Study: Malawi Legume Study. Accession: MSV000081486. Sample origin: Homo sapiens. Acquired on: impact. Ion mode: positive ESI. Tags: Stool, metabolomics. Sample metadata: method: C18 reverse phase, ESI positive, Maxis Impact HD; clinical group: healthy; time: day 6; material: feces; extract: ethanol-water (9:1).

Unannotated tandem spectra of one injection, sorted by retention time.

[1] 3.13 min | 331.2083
86.095 [4], 87.080 [6], 105.034 [3], 117.019 [5], 144.119 [4], 145.954 [5], 149.057 [24], 153.010 [5], 165.060 [3], 180.928 [3], 187.088 [3], 188.984 [3], 190.869 [3], 191.022 [3], 209.038 [3], 219.103 [3], 228.140 [4], 233.116 [3], 239.230 [3], 247.085 [10], 259.028 [3], 267.020 [4], 271.190 [5], 272.213 [3], 282.992 [5], 289.960 [3], 291.117 [3], 293.195 [5], 299.069 [3], 301.014 [3], 301.113 [4], 304.871 [3], 308.002 [3], 317.089 [4], 329.191 [11], 331.208 [100]

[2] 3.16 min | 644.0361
116.072 [11], 149.011 [14], 240.137 [14], 263.078 [11], 308.991 [13], 314.973 [11], 322.011 [11], 332.013 [12], 336.950 [15], 338.934 [13], 369.069 [17], 402.201 [11], 432.962 [12], 434.053 [11], 461.472 [20], 463.109 [11], 472.249 [17], 474.737 [14], 475.223 [13], 476.230 [13], 476.853 [17], 499.207 [12], 506.863 [11], 510.960 [15], 527.050 [23], 558.765 [11], 559.517 [12], 560.978 [21], 562.003 [11], 578.954 [13], 589.993 [11], 593.724 [11], 602.032 [14], 641.008 [100], 641.506 [22], 641.747 [15]

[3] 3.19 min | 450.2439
89.057 [7], 124.089 [7], 133.086 [8], 134.067 [6], 136.032 [6], 140.066 [7], 144.078 [8], 149.133 [7], 162.059 [7], 190.053 [6], 194.946 [6], 205.030 [7], 237.159 [6], 245.065 [7], 256.149 [8], 276.920 [9], 291.961 [9], 314.144 [6], 335.099 [7], 341.081 [6], 365.007 [6], 365.996 [7], 371.043 [9], 377.014 [6], 380.009 [8], 381.452 [7], 391.145 [10], 401.206 [6], 405.017 [6], 433.198 [6], 439.197 [6], 440.000 [8], 447.159 [9], 448.203 [11], 448.660 [6], 450.244 [100]

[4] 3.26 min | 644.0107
122.029 [3], 131.088 [2], 181.052 [4], 183.151 [3], 286.166 [2], 299.132 [3], 303.967 [3], 329.042 [3], 351.991 [3], 352.954 [4], 361.928 [4], 394.861 [3], 403.034 [2], 422.986 [4], 439.073 [3], 458.201 [3], 471.089 [3], 512.140 [2], 515.093 [3], 520.595 [2], 526.040 [3], 542.718 [3], 573.610 [4], 586.792 [3], 594.979 [3], 601.595 [3], 602.027 [11], 604.245 [4], 604.923 [5], 622.036 [3], 639.364 [4], 640.946 [3], 641.004 [11], 641.364 [5], 642.378 [6], 644.012 [100]

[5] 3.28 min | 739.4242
115.084 [11], 123.020 [10], 130.054 [11], 147.079 [23], 183.145 [10], 184.158 [11], 189.094 [8], 200.122 [8], 203.027 [9], 243.157 [8], 244.097 [8], 244.131 [100], 245.136 [26], 325.685 [10], 354.174 [17], 355.178 [9], 377.843 [9], 382.016 [8], 404.038 [10], 423.289 [9], 453.248 [13], 471.916 [8], 504.218 [12], 504.251 [36], 505.251 [15], 528.365 [8], 541.099 [8], 552.316 [11], 564.313 [9], 571.856 [10], 604.328 [8], 622.052 [9], 635.087 [8], 655.658 [11], 715.952 [8], 737.136 [8]

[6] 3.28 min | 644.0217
168.981 [14], 181.042 [18], 193.100 [18], 213.069 [20], 215.024 [22], 229.956 [19], 235.006 [12], 244.919 [13], 255.145 [19], 264.122 [17], 289.944 [16], 307.947 [15], 337.112 [13], 381.046 [15], 381.227 [14], 406.898 [15], 416.242 [24], 416.899 [14], 463.302 [16], 470.084 [13], 489.423 [16], 496.595 [14], 505.572 [20], 532.881 [12], 548.035 [12], 558.923 [22], 595.163 [19], 598.016 [19], 598.882 [13], 602.021 [45], 602.286 [14], 617.923 [19], 641.002 [100], 641.503 [14], 642.278 [13], 642.333 [19]

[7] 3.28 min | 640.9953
87.077 [41], 201.944 [49], 226.105 [46], 261.115 [41], 267.956 [43], 290.187 [39], 323.198 [44], 327.145 [52], 333.849 [44], 356.086 [41], 387.830 [44], 415.014 [62], 415.246 [43], 425.057 [56], 452.248 [44], 458.876 [46], 465.035 [39], 512.098 [67], 518.118 [48], 518.969 [46], 528.848 [39], 534.936 [49], 538.473 [43], 540.773 [39], 542.251 [39], 569.004 [39], 585.150 [43], 590.264 [54], 597.021 [56], 601.960 [44], 602.013 [100], 602.839 [41], 603.041 [48], 636.947 [43], 637.324 [48], 637.976 [46]

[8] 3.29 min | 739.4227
138.858 [10], 147.073 [10], 183.147 [36], 185.167 [9], 226.117 [36], 244.131 [100], 245.134 [31], 249.160 [10], 251.908 [11], 326.191 [10], 326.970 [10], 328.782 [10], 354.176 [19], 422.226 [15], 424.295 [13], 425.252 [12], 453.252 [22], 453.287 [9], 477.988 [11], 481.283 [13], 482.098 [11], 504.255 [33], 505.254 [25], 520.344 [11], 539.310 [12], 546.024 [11], 552.320 [23], 564.327 [12], 603.315 [27], 604.341 [9], 622.028 [25], 659.687 [11], 700.316 [10], 701.398 [10], 706.045 [10], 739.424 [60]

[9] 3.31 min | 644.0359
131.045 [22], 132.001 [25], 167.116 [21], 219.036 [26], 242.926 [20], 269.005 [20], 274.927 [26], 277.972 [24], 290.059 [26], 294.939 [24], 309.947 [25], 319.035 [20], 324.954 [24], 340.158 [20], 393.968 [24], 402.096 [40], 414.954 [21], 424.953 [23], 432.265 [24], 439.199 [24], 439.983 [21], 453.067 [26], 455.981 [22], 462.130 [20], 514.545 [23], 567.309 [21], 585.328 [21], 592.750 [28], 602.004 [22], 603.026 [33], 616.835 [21], 618.751 [21], 622.006 [41], 641.007 [100], 641.255 [29], 641.509 [51]

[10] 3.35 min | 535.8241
133.087 [100], 144.063 [60], 144.078 [54], 149.062 [54], 155.104 [72], 205.135 [60], 219.127 [58], 227.092 [54], 237.031 [46], 237.852 [46], 247.150 [52], 249.909 [66], 251.070 [58], 284.144 [60], 287.354 [46], 298.170 [56], 306.121 [52], 321.206 [72], 325.112 [46], 331.216 [50], 350.352 [48], 357.200 [60], 359.088 [56], 361.949 [70], 377.172 [52], 421.009 [48], 432.771 [52], 440.851 [52], 462.515 [54], 468.007 [68], 476.013 [48], 481.250 [50], 527.302 [82], 527.789 [48], 527.831 [46], 530.655 [50]

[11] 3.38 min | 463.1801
77.970 [9], 132.079 [8], 142.039 [8], 147.077 [8], 150.056 [8], 157.129 [8], 159.089 [11], 177.041 [6], 208.049 [7], 215.141 [13], 235.855 [7], 248.095 [7], 249.135 [6], 265.032 [6], 267.942 [6], 278.055 [7], 278.906 [6], 304.900 [6], 353.075 [8], 374.154 [8], 384.710 [8], 391.023 [6], 392.224 [8], 398.089 [9], 398.813 [7], 403.017 [8], 403.943 [8], 418.118 [7], 420.098 [8], 430.241 [6], 440.504 [8], 444.763 [10], 445.100 [7], 456.965 [6], 458.021 [8], 463.186 [100]

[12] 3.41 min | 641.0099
126.056 [26], 131.956 [26], 155.081 [30], 221.129 [31], 223.976 [27], 235.052 [31], 272.936 [28], 300.917 [27], 303.190 [35], 312.093 [39], 315.159 [32], 328.941 [27], 336.188 [32], 343.162 [32], 343.785 [51], 370.115 [37], 373.077 [31], 373.944 [24], 400.959 [24], 407.138 [32], 430.970 [30], 462.025 [35], 467.090 [41], 479.447 [46], 498.002 [31], 515.012 [41], 528.963 [46], 550.096 [28], 552.040 [26], 562.008 [28], 602.031 [100], 607.077 [26], 619.599 [28], 626.175 [43], 634.891 [27], 637.962 [38]

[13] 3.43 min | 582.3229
120.014 [6], 129.000 [6], 133.083 [10], 144.076 [6], 177.115 [20], 219.017 [6], 254.145 [7], 263.074 [8], 267.941 [6], 320.189 [7], 337.208 [6], 355.188 [8], 374.223 [6], 378.171 [6], 387.171 [7], 408.252 [6], 438.762 [6], 465.189 [10], 465.944 [7], 498.001 [7], 500.061 [6], 503.882 [6], 514.849 [6], 521.139 [8], 533.665 [6], 533.971 [7], 534.722 [6], 538.900 [6], 558.035 [6], 571.850 [7], 573.340 [7], 574.268 [10], 579.321 [7], 580.209 [6], 580.342 [19], 582.325 [100]

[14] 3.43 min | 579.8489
129.101 [48], 144.073 [56], 165.090 [36], 173.083 [46], 184.039 [51], 227.958 [41], 268.089 [48], 276.987 [51], 277.959 [41], 280.141 [46], 331.017 [39], 336.202 [41], 352.966 [59], 374.966 [54], 376.803 [46], 387.880 [52], 405.816 [54], 417.251 [52], 418.312 [43], 443.813 [57], 446.253 [41], 453.050 [39], 466.934 [43], 484.471 [51], 503.222 [43], 510.002 [41], 513.955 [67], 539.495 [71], 564.556 [59], 565.808 [41], 568.857 [100], 569.297 [43], 571.345 [44], 571.810 [41], 577.350 [71], 579.840 [75]

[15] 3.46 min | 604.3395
89.059 [8], 120.082 [9], 126.047 [12], 133.089 [11], 138.065 [8], 144.079 [12], 232.919 [10], 258.085 [8], 271.045 [8], 276.153 [10], 277.095 [7], 287.148 [8], 318.036 [8], 330.936 [8], 357.237 [8], 370.148 [8], 397.143 [12], 401.453 [8], 423.237 [11], 438.004 [9], 446.048 [8], 455.001 [8], 463.183 [11], 494.955 [8], 504.974 [8], 512.819 [8], 550.599 [8], 560.088 [9], 577.859 [9], 579.108 [8], 591.799 [8], 592.568 [9], 593.834 [10], 602.361 [19], 602.600 [8], 604.338 [100]

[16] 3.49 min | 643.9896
129.044 [29], 133.096 [27], 142.950 [28], 167.090 [31], 210.024 [36], 217.141 [37], 228.994 [29], 252.920 [34], 282.996 [31], 295.064 [36], 312.189 [38], 314.183 [27], 321.111 [36], 393.842 [29], 433.968 [26], 434.267 [29], 435.986 [29], 453.954 [28], 494.589 [39], 497.146 [33], 500.833 [29], 507.018 [30], 514.520 [42], 519.997 [28], 537.838 [26], 541.162 [27], 547.738 [31], 564.743 [30], 591.603 [31], 602.025 [37], 602.503 [41], 603.017 [54], 608.000 [30], 640.849 [39], 641.001 [100], 642.022 [30]

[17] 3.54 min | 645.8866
98.975 [5], 133.086 [8], 139.040 [7], 144.074 [7], 161.139 [6], 166.014 [5], 175.101 [6], 177.055 [8], 177.117 [8], 194.950 [8], 217.964 [10], 381.084 [6], 433.343 [7], 460.897 [5], 478.052 [5], 481.910 [8], 487.578 [9], 499.068 [5], 500.015 [7], 506.679 [6], 514.776 [9], 534.087 [8], 571.032 [6], 593.081 [6], 593.345 [6], 607.201 [6], 622.948 [5], 624.014 [5], 626.841 [7], 632.996 [6], 637.397 [9], 637.873 [5], 643.108 [5], 644.013 [100], 644.100 [5], 645.881 [8]

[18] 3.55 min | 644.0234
80.058 [67], 89.060 [100], 110.071 [44], 170.973 [38], 184.885 [33], 192.872 [33], 205.150 [44], 229.921 [49], 242.823 [32], 254.019 [31], 283.243 [32], 285.120 [33], 315.057 [33], 369.147 [31], 389.373 [37], 412.866 [35], 421.065 [41], 442.987 [36], 467.049 [36], 482.332 [38], 483.852 [33], 501.982 [32], 535.782 [40], 536.104 [44], 544.557 [40], 555.125 [36], 566.112 [35], 575.028 [38], 582.798 [35], 591.344 [32], 599.989 [36], 602.012 [82], 622.033 [32], 638.985 [32], 641.011 [47], 642.353 [49]

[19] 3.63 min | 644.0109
83.001 [4], 159.111 [3], 167.117 [3], 202.080 [3], 212.907 [3], 230.022 [3], 248.046 [4], 248.977 [3], 296.929 [3], 301.118 [3], 324.032 [3], 341.192 [4], 351.195 [3], 359.045 [4], 371.930 [3], 390.164 [3], 392.210 [4], 394.986 [3], 415.113 [3], 435.974 [3], 484.135 [3], 485.089 [3], 517.091 [3], 536.905 [3], 537.139 [4], 545.915 [3], 602.031 [4], 604.054 [4], 622.063 [4], 636.214 [3], 636.627 [4], 637.526 [4], 641.006 [13], 641.492 [4], 642.384 [5], 644.008 [100]

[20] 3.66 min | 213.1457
83.021 [9], 84.958 [8], 121.923 [6], 125.986 [9], 131.001 [5], 152.951 [4], 160.053 [7], 160.074 [8], 170.970 [13], 189.021 [7], 192.125 [7], 194.933 [10], 195.143 [14], 208.068 [6], 210.940 [4], 213.146 [100]

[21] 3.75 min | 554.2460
80.060 [10], 89.058 [19], 124.082 [7], 125.082 [7], 133.085 [20], 135.120 [10], 137.134 [7], 144.078 [9], 177.117 [10], 178.094 [9], 193.062 [9], 201.167 [7], 223.128 [11], 235.767 [8], 266.170 [8], 278.147 [7], 283.169 [11], 315.848 [8], 325.049 [7], 330.381 [8], 392.153 [7], 428.690 [7], 446.180 [10], 464.993 [7], 468.121 [10], 475.026 [7], 482.099 [8], 483.355 [9], 500.208 [23], 502.199 [11], 512.199 [8], 518.223 [24], 519.224 [9], 536.231 [10], 537.252 [9], 554.246 [100]

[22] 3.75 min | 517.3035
93.072 [5], 126.019 [14], 145.028 [5], 147.113 [6], 155.083 [6], 159.967 [5], 177.055 [14], 184.076 [5], 185.090 [5], 185.132 [8], 186.129 [5], 187.153 [7], 199.152 [10], 200.149 [6], 208.067 [13], 211.151 [7], 213.161 [5], 215.179 [5], 227.143 [9], 295.248 [6], 319.248 [9], 328.161 [6], 336.228 [5], 337.254 [24], 338.262 [7], 388.980 [5], 462.268 [100], 463.221 [6], 463.273 [40], 464.268 [17], 469.293 [5], 480.281 [41], 482.262 [8], 498.288 [11], 499.298 [7], 500.296 [8]

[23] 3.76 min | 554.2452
89.059 [16], 131.066 [6], 133.087 [8], 144.082 [4], 146.095 [5], 151.075 [5], 152.995 [5], 161.012 [5], 177.121 [5], 188.109 [5], 193.111 [6], 221.140 [10], 222.139 [5], 232.122 [5], 263.146 [7], 268.151 [4], 298.066 [5], 300.193 [6], 315.137 [6], 336.975 [4], 395.022 [4], 400.816 [5], 428.273 [5], 454.149 [4], 454.217 [4], 469.004 [4], 477.845 [4], 478.579 [6], 500.211 [13], 501.136 [7], 503.085 [5], 518.218 [6], 519.230 [6], 536.233 [17], 537.245 [6], 554.243 [100]

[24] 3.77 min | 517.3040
107.086 [5], 126.022 [23], 133.099 [6], 143.083 [4], 145.103 [7], 146.102 [4], 157.099 [5], 159.115 [5], 163.108 [4], 163.150 [4], 183.113 [8], 185.133 [10], 197.012 [5], 199.150 [8], 208.064 [19], 209.133 [9], 227.145 [10], 227.181 [4], 228.143 [4], 230.169 [4], 239.182 [6], 241.192 [6], 255.177 [4], 319.247 [4], 324.960 [7], 337.249 [22], 338.264 [12], 462.268 [100], 463.269 [23], 464.264 [4], 465.257 [4], 480.182 [4], 480.276 [31], 481.276 [18], 483.293 [7], 498.285 [6]

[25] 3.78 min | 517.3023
119.086 [5], 126.021 [8], 145.104 [6], 157.109 [4], 159.118 [5], 161.132 [4], 171.120 [7], 185.125 [4], 187.145 [4], 199.149 [10], 200.157 [5], 201.162 [5], 208.066 [11], 213.162 [10], 225.165 [8], 227.145 [8], 239.178 [6], 241.196 [5], 243.176 [6], 248.098 [4], 255.175 [6], 277.193 [5], 293.228 [4], 295.244 [5], 300.131 [4], 309.259 [5], 319.241 [7], 320.241 [4], 337.252 [26], 338.260 [5], 462.267 [100], 463.265 [26], 464.270 [12], 480.278 [32], 481.279 [9], 498.287 [19]

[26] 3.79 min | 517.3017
126.022 [9], 197.126 [3], 199.149 [7], 208.062 [4], 213.163 [4], 227.141 [6], 319.251 [4], 320.243 [3], 337.255 [21], 338.257 [12], 462.267 [100], 463.268 [25], 464.270 [8], 480.278 [40], 481.286 [13], 482.273 [5], 498.292 [13], 499.290 [4]

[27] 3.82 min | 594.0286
89.059 [100], 90.065 [11], 102.068 [26], 103.052 [10], 124.084 [19], 133.085 [72], 145.053 [15], 146.096 [24], 164.105 [11], 166.089 [11], 177.111 [83], 178.117 [10], 188.082 [12], 192.107 [12], 199.128 [32], 221.142 [33], 232.131 [12], 232.781 [12], 243.155 [25], 248.156 [11], 265.164 [26], 283.177 [10], 284.129 [12], 298.171 [10], 322.265 [12], 344.013 [11], 350.928 [10], 353.211 [14], 421.130 [10], 507.296 [10], 519.411 [11], 538.583 [11], 554.254 [12], 575.842 [12], 582.663 [11], 591.306 [18]

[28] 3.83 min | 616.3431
125.990 [26], 166.089 [26], 203.989 [23], 212.914 [49], 227.928 [27], 241.948 [31], 243.939 [75], 245.939 [92], 246.923 [30], 247.933 [68], 248.915 [40], 267.941 [51], 268.931 [23], 269.934 [27], 274.934 [39], 285.948 [31], 287.951 [84], 288.933 [53], 289.942 [34], 290.929 [60], 291.940 [23], 331.957 [54], 349.967 [30], 351.958 [32], 391.974 [37], 393.970 [78], 411.981 [24], 413.975 [52], 455.986 [85], 475.989 [47], 477.993 [34], 540.011 [100], 558.010 [41], 614.361 [51], 614.683 [32], 616.349 [56]

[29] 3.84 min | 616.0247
133.086 [69], 155.098 [40], 166.091 [49], 184.966 [29], 225.928 [40], 243.940 [58], 244.928 [29], 245.931 [81], 246.923 [100], 247.934 [58], 252.932 [33], 265.942 [40], 267.941 [56], 268.977 [34], 269.936 [58], 272.942 [33], 285.955 [52], 287.175 [28], 287.949 [37], 288.931 [55], 289.941 [38], 290.926 [70], 291.940 [30], 292.929 [27], 331.960 [54], 332.936 [39], 349.968 [44], 351.963 [59], 393.969 [87], 413.976 [39], 437.327 [26], 455.985 [35], 475.990 [49], 477.998 [30], 558.023 [37], 614.014 [26]

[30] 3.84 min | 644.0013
81.072 [4], 102.062 [4], 123.040 [5], 164.963 [4], 166.093 [4], 177.119 [8], 196.091 [6], 221.141 [5], 243.938 [4], 279.046 [4], 292.842 [4], 307.929 [4], 339.036 [5], 397.310 [4], 427.461 [4], 431.300 [5], 432.107 [4], 463.253 [4], 495.056 [7], 498.822 [4], 508.142 [4], 511.985 [5], 525.003 [4], 525.483 [4], 526.249 [4], 534.579 [4], 603.030 [7], 612.999 [4], 617.357 [5], 624.932 [4], 626.379 [5], 641.005 [7], 641.507 [4], 641.881 [7], 642.016 [4], 644.010 [100]

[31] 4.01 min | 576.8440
80.055 [14], 89.059 [93], 90.058 [9], 102.068 [44], 111.080 [11], 124.080 [43], 133.084 [92], 134.093 [15], 142.090 [8], 146.092 [21], 155.098 [12], 161.118 [13], 164.098 [9], 166.091 [24], 168.108 [13], 174.071 [8], 177.112 [100], 188.103 [22], 199.126 [25], 210.120 [12], 219.118 [10], 221.137 [35], 251.076 [11], 254.146 [18], 263.150 [14], 264.796 [10], 276.151 [8], 279.823 [15], 294.851 [9], 322.846 [9], 323.854 [9], 353.217 [12], 437.236 [9], 452.939 [8], 481.014 [9], 570.574 [8]

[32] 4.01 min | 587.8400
89.058 [47], 107.068 [12], 124.080 [66], 133.084 [100], 134.090 [18], 141.049 [13], 144.078 [30], 147.035 [11], 155.098 [20], 166.092 [38], 168.105 [16], 177.112 [33], 188.105 [44], 196.089 [12], 219.111 [13], 221.108 [12], 221.139 [14], 232.126 [17], 248.802 [13], 254.082 [11], 259.073 [11], 283.167 [10], 287.183 [12], 305.131 [10], 336.940 [11], 353.163 [10], 355.259 [14], 375.199 [20], 516.741 [11], 545.224 [20], 560.426 [14], 563.818 [11]

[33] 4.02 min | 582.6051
87.042 [19], 89.060 [100], 102.068 [11], 124.082 [16], 133.052 [10], 133.084 [66], 134.089 [21], 137.062 [10], 144.079 [25], 146.096 [44], 155.104 [21], 166.092 [22], 175.098 [17], 177.113 [49], 188.104 [23], 207.053 [9], 207.780 [11], 221.135 [22], 232.122 [19], 235.790 [13], 243.152 [18], 256.160 [9], 265.158 [9], 271.154 [11], 277.819 [11], 300.865 [10], 309.180 [10], 370.966 [9], 371.084 [10], 458.331 [10], 458.837 [10], 469.088 [10], 515.279 [11], 525.287 [15], 548.325 [11], 567.075 [12]

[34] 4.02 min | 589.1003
80.057 [22], 87.042 [18], 89.059 [91], 102.068 [12], 117.093 [9], 124.082 [24], 132.077 [5], 133.087 [54], 134.095 [8], 145.043 [5], 146.093 [21], 155.100 [12], 159.105 [5], 166.088 [7], 168.107 [20], 177.112 [100], 178.116 [9], 182.073 [5], 188.104 [9], 191.131 [5], 193.101 [5], 199.125 [15], 221.138 [20], 222.145 [5], 232.130 [11], 233.127 [6], 235.787 [6], 243.137 [8], 276.139 [5], 278.150 [5], 325.750 [6], 368.210 [8], 511.977 [5], 552.263 [5], 574.811 [5], 581.866 [7]

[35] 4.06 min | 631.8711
80.055 [15], 87.043 [25], 89.058 [48], 124.079 [26], 133.086 [100], 144.079 [41], 145.083 [9], 146.099 [14], 159.104 [10], 177.111 [65], 188.104 [12], 189.109 [8], 190.118 [15], 199.097 [11], 210.115 [15], 221.119 [10], 221.139 [19], 239.150 [10], 243.155 [9], 255.177 [8], 258.151 [13], 265.141 [12], 265.176 [10], 340.081 [8], 345.187 [12], 367.870 [10], 407.498 [8], 435.214 [11], 463.740 [11], 485.293 [8], 572.131 [8], 580.535 [8], 611.624 [11]

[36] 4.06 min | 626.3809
89.059 [12], 102.067 [4], 124.080 [4], 133.088 [5], 177.110 [4], 221.138 [3], 245.939 [5], 289.938 [4], 331.952 [4], 393.966 [3], 477.990 [4], 539.997 [4], 541.014 [7], 559.018 [4], 622.026 [7], 623.034 [100], 624.035 [34]

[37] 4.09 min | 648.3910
80.053 [16], 87.036 [10], 89.058 [100], 102.066 [24], 132.074 [11], 133.086 [98], 144.081 [30], 146.094 [33], 155.068 [11], 155.099 [11], 166.094 [26], 169.085 [11], 177.112 [26], 186.078 [11], 188.104 [27], 192.103 [10], 199.125 [11], 201.112 [9], 206.776 [12], 208.128 [10], 221.136 [53], 222.146 [9], 226.920 [11], 243.122 [11], 243.149 [18], 279.816 [12], 285.819 [11], 300.189 [10], 309.174 [11], 336.658 [11], 346.098 [10], 492.962 [10], 547.363 [11], 564.246 [9], 589.271 [10], 591.355 [10]

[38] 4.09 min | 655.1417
80.055 [14], 89.060 [66], 90.062 [9], 102.067 [30], 117.088 [9], 124.080 [47], 131.067 [17], 133.085 [100], 134.090 [9], 144.078 [12], 146.094 [19], 155.098 [22], 159.106 [8], 164.104 [11], 166.092 [23], 168.107 [23], 175.098 [7], 177.112 [68], 178.114 [17], 188.106 [9], 190.121 [16], 199.125 [27], 210.113 [8], 221.140 [57], 232.128 [10], 243.154 [22], 254.141 [14], 257.813 [11], 265.160 [12], 309.193 [7], 310.199 [8], 314.142 [7], 323.844 [7], 460.300 [7], 604.326 [8], 613.357 [8]

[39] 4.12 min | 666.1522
80.057 [9], 87.042 [17], 89.058 [39], 102.068 [40], 117.091 [10], 124.081 [23], 133.086 [100], 134.089 [12], 146.095 [12], 155.096 [21], 168.105 [11], 177.114 [81], 178.117 [8], 186.123 [7], 190.113 [7], 199.124 [21], 212.128 [12], 221.140 [41], 243.115 [6], 243.152 [19], 274.172 [7], 285.851 [9], 298.176 [9], 309.200 [8], 331.298 [9], 349.979 [6], 366.213 [8], 415.250 [7], 459.291 [8], 519.451 [7], 538.248 [10], 544.286 [8], 572.526 [10], 622.036 [24], 623.031 [8], 663.374 [8]

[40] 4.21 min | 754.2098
80.055 [16], 87.042 [14], 89.060 [95], 102.067 [12], 124.081 [33], 129.054 [7], 131.068 [8], 133.085 [100], 146.094 [12], 155.100 [16], 159.105 [8], 163.066 [6], 164.106 [6], 168.105 [16], 175.105 [6], 177.112 [58], 199.130 [24], 219.118 [7], 221.138 [46], 243.141 [18], 254.146 [6], 263.807 [6], 265.163 [20], 278.188 [7], 280.173 [7], 300.189 [6], 353.191 [9], 391.183 [6], 395.228 [6], 643.078 [6], 643.161 [8], 661.396 [6], 692.423 [7], 751.465 [9], 751.701 [9], 752.039 [6]
